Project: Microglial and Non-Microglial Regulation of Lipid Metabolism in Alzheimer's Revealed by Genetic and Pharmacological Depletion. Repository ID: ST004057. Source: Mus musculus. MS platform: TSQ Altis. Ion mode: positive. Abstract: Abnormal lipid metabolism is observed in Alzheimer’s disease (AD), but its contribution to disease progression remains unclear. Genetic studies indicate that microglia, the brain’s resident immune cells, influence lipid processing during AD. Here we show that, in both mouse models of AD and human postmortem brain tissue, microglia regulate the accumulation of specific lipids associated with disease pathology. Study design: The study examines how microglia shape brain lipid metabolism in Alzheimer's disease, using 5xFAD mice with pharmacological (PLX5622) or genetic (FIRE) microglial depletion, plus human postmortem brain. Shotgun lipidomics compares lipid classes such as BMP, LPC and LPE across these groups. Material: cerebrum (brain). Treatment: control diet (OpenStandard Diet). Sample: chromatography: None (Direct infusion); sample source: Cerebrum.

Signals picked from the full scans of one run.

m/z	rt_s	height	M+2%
599.5	4	4.4e5	-
740.7	4	4.5e4	-
661.4	6	8.7e4	-
768.7	6	4.8e4	-
747.7	6	3.1e4	-
605.5	7	2.5e5	-
624.3	7	1.9e5	-
663.4	7	1.5e5	-
509.4	7	9.5e4	-
656.3	7	2.0e5	-
501.8	7	8.9e4	-
659.9	8	8.2e4	-
558.6	9	1.0e5	-
690.1	9	9.8e4	-
525.8	9	8.6e4	-
799.3	9	4.4e4	-
515.9	10	1.5e5	-
768.2	10	4.7e4	-
542.4	10	6.3e5	-
572.2	10	5.7e5	-
500.5	10	1.2e5	-
487.3	10	8.6e4	-
526.1	11	1.1e5	-
502.7	11	9.9e4	-
716.9	11	7.5e4	-
639.7	11	6.3e4	-
540.5	12	1.0e5	-
593.6	12	5.4e4	-
799.6	12	4.5e4	-
716.0	12	4.3e4	-
820.0	13	4.8e4	-
821.6	13	6.4e4	-
776.9	13	3.3e4	-
739.4	14	7.7e4	-
798.9	14	3.7e4	-
752.0	15	2.7e4	-
